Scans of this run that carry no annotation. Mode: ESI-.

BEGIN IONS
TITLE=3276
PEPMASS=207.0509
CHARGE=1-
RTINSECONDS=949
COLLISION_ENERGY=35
73.9345 12
160.9917 100
163.0826 4
173.1736 29
END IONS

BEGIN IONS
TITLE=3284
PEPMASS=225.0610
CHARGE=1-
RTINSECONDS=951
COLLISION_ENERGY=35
179.0453 100
END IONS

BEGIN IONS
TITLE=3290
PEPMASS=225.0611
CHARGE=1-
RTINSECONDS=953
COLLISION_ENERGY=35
179.0664 100
END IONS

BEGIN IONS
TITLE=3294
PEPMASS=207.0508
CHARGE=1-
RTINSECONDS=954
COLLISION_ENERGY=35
74.0304 13
160.9809 100
163.1227 7
173.1505 37
189.0063 3
END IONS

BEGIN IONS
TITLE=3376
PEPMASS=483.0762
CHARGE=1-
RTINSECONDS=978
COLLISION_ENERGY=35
331.0878 100
END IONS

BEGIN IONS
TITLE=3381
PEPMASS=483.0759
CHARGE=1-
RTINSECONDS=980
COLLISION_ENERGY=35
331.0723 100
END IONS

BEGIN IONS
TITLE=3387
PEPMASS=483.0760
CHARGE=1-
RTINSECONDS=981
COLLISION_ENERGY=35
331.0554 100
END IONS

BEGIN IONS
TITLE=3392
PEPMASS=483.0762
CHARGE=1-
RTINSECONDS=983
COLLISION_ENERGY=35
331.0638 100
END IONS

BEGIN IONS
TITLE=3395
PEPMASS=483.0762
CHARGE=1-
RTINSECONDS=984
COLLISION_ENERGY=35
331.1338 60
332.0395 100
424.0178 2
END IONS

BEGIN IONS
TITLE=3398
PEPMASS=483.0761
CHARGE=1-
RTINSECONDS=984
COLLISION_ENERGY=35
331.0328 100
END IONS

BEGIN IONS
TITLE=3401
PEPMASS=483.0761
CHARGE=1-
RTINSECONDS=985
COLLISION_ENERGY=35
331.0836 100
332.0240 38
422.9840 6
END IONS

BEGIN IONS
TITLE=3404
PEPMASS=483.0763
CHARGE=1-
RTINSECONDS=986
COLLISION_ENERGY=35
331.0549 100
END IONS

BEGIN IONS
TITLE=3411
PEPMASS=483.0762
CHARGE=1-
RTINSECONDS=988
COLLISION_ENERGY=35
331.0876 100
END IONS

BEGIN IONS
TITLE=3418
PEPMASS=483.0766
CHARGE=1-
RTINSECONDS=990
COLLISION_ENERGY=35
331.0936 100
END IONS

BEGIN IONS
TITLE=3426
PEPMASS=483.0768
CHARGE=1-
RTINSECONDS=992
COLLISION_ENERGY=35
321.0034 2
331.0590 100
END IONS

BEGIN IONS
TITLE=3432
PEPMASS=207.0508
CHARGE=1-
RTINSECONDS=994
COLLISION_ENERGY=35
74.0772 12
161.1073 100
162.1032 21
163.1149 20
173.1464 36
189.0345 5
END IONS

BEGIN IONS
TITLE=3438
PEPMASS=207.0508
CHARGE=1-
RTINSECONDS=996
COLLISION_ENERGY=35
74.0724 14
161.0072 100
162.0493 37
163.0455 28
173.1341 38
189.0793 4
END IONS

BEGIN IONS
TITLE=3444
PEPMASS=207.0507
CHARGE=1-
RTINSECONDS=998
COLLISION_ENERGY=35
74.0508 12
160.9546 100
162.0694 28
163.0898 19
173.1418 28
189.1328 3
END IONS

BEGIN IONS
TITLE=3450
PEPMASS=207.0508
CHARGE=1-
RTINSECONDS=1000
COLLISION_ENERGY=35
74.0251 11
161.0965 100
162.0449 10
163.1133 14
173.1642 29
188.9991 3
END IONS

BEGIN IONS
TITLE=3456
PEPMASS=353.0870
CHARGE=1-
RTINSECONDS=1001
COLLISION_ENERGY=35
135.0424 10
173.1091 3
179.0654 45
191.0371 100
END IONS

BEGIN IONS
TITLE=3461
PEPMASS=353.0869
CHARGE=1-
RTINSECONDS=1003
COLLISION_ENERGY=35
135.0308 9
173.0487 3
179.0600 45
191.0776 100
END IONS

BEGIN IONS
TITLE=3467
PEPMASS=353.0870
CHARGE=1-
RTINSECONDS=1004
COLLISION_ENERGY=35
135.0678 9
173.1649 3
179.0564 45
191.0801 100
END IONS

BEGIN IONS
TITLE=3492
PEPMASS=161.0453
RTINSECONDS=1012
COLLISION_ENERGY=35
59.0864 8
71.1001 11
73.0878 8
74.9802 3
81.0352 2
83.0993 12
84.9802 19
87.1157 10
89.0588 35
97.0124 25
99.1104 5
101.1091 26
113.0609 65
115.0460 6
125.0533 42
129.0645 3
131.0015 100
133.0144 6
141.0111 3
143.0749 43
END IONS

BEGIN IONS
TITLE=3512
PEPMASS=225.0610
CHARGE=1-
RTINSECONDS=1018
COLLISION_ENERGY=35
178.9662 100
END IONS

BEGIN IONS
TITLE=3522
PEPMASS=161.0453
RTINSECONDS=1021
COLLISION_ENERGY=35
59.0571 15
70.9870 11
72.9785 5
74.9212 4
81.0949 6
83.0385 12
85.0937 21
87.0300 9
89.0261 37
97.1073 42
99.0222 8
101.0878 30
103.0321 3
113.0831 81
115.0696 9
124.9873 43
129.1429 4
131.0999 100
140.9428 2
142.9683 50
END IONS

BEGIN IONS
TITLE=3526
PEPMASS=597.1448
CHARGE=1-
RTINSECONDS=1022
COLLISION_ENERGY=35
209.1903 3
239.1233 3
269.2590 3
277.0814 4
299.1395 3
307.1738 3
329.2020 3
367.1082 5
387.0568 92
397.1770 3
399.0518 4
417.0876 54
419.1373 8
429.0088 3
435.1991 2
441.1628 3
447.0720 16
459.0723 18
477.0073 100
487.1591 5
489.1466 16
506.9797 85
519.1326 6
537.1236 4
561.2050 3
578.9644 14
END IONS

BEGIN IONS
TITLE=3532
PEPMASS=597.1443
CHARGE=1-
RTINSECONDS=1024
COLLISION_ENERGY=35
209.1038 2
239.1042 4
269.1806 3
277.0749 6
281.1343 2
299.1680 3
307.1470 2
329.2211 3
367.0662 6
387.0568 98
397.0396 4
399.0311 4
417.0990 61
419.2391 9
429.1262 4
435.0148 4
447.1078 17
459.0865 21
469.1105 2
477.0143 100
487.1230 6
489.1220 19
507.0413 87
519.0729 7
537.0154 3
561.0649 3
579.0234 16
END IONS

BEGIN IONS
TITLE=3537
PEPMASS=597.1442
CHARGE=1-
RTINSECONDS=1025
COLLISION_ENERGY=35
209.1025 4
239.1951 3
269.0897 3
277.1714 4
299.1934 3
307.0547 3
311.2029 2
329.0801 3
367.1868 5
387.0726 82
397.1392 4
399.1274 4
417.0121 51
419.1420 7
429.0903 4
435.0915 5
447.1440 17
459.1431 19
476.9791 100
487.0446 5
489.0295 15
507.0925 74
518.9992 7
537.1376 3
561.0021 3
579.1021 15
END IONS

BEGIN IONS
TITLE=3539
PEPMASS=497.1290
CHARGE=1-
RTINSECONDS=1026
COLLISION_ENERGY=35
451.0203 100
452.9096 2
END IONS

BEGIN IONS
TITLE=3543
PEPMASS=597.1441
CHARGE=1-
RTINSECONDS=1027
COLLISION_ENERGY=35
209.1547 3
239.2403 4
269.1537 2
277.0846 4
299.1768 3
307.1817 4
311.0809 2
329.1107 3
367.1611 4
387.0417 91
397.0873 5
399.0245 4
417.0837 56
419.1820 7
429.0366 3
435.1458 11
447.0725 16
459.0027 21
477.0219 100
487.1417 6
488.9926 17
501.1165 2
506.9942 80
519.0190 7
537.1290 4
561.0690 3
579.0793 14
END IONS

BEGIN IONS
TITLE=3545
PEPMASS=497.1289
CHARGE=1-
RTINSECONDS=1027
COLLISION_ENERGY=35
450.9601 100
451.9085 2
END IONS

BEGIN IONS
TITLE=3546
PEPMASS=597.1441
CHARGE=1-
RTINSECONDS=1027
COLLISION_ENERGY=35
239.1279 2
277.2303 2
282.2139 2
307.1137 4
350.1509 2
367.1003 3
368.1486 4
387.0011 33
388.0203 78
398.0193 3
400.2181 3
417.0901 19
418.0560 56
419.0694 5
420.1146 5
430.0645 3
435.2118 2
436.1395 8
442.0208 3
447.0087 5
448.1423 20
459.0961 4
460.0515 18
472.0572 2
477.2383 29
478.0317 100
488.1484 5
489.5867 11
490.2019 14
502.0608 3
507.0842 18
508.0434 96
520.0015 9
537.9639 5
562.1691 4
580.0557 17
END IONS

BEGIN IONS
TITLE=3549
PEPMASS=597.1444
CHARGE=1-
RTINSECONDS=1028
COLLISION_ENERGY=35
209.0963 4
239.2273 4
269.0984 3
277.1394 4
281.1594 2
299.1663 3
307.1420 4
329.1725 3
367.1768 6
387.1091 87
397.1092 4
399.0709 3
417.0516 54
419.2140 9
429.1088 3
435.1634 10
447.0559 19
459.0213 19
476.9830 100
487.0645 5
489.0250 16
507.0812 82
519.0620 7
537.0219 4
561.1027 3
579.0626 15
END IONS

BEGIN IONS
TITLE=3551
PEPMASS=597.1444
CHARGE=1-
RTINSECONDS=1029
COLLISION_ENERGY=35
209.0743 2
239.0426 3
269.1765 2
278.0252 3
299.0042 2
300.1242 2
308.0847 3
367.1972 3
368.1580 3
387.0663 35
388.1255 74
398.1742 2
417.0627 20
418.0306 50
419.0959 3
420.1965 6
430.0854 3
435.0972 3
436.1291 8
441.9651 4
447.1847 6
448.1309 19
458.9946 5
460.0938 19
471.9988 4
477.0008 25
478.0018 100
488.0814 4
489.2239 5
490.0764 19
507.2381 26
508.0759 82
520.1531 6
538.0951 6
562.0063 3
580.1176 22
END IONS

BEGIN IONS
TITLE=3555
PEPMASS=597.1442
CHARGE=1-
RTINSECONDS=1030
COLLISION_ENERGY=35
209.0934 3
239.1602 2
269.1772 3
277.1395 5
299.2217 2
307.0853 4
367.1962 5
387.0522 94
397.0447 4
399.1288 3
417.0476 55
419.1834 7
429.1402 3
435.0437 9
441.1461 2
447.0593 15
459.0328 18
477.0828 100
487.1780 5
489.1071 16
507.0152 86
519.0313 7
536.9747 3
561.0475 4
579.1025 15
END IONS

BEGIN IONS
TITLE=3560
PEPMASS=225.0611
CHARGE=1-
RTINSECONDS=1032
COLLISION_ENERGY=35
179.0306 100
END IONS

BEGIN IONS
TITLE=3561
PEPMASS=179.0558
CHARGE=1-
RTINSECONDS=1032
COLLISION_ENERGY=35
71.0823 7
87.0378 18
88.9900 87
101.0672 7
113.0569 22
118.9909 51
125.0097 5
130.9554 19
135.0732 9
143.0714 78
148.9118 13
160.9707 100
END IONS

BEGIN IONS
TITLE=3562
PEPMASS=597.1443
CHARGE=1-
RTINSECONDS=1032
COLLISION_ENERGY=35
209.0702 3
239.0940 3
269.1524 3
277.1840 4
307.1455 4
311.0275 2
329.2080 3
367.0967 6
387.0581 95
397.1663 3
399.1147 3
417.0944 56
419.1744 9
429.0731 3
435.1625 7
441.1158 2
447.0566 17
459.1199 20
476.9822 100
487.1470 6
489.0455 18
507.0720 84
519.0757 7
537.1169 4
561.0775 3
579.0021 17
END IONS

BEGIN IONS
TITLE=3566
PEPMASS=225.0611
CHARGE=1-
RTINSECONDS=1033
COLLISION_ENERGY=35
178.9627 100
END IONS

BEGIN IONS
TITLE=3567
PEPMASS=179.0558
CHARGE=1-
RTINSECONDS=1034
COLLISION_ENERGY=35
71.0648 8
87.0875 11
89.0316 79
106.8841 8
112.9882 13
117.0769 2
119.0266 38
125.0714 5
130.8685 24
135.0581 10
141.0484 2
143.1076 84
149.0031 13
161.0045 100
END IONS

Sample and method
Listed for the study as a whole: Jatropha curcas, blank sample
MS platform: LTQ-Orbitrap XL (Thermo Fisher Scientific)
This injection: isolate: KDRI2022_SE15_JC0003; dev stage: stage 3; tissue: fruit
Study: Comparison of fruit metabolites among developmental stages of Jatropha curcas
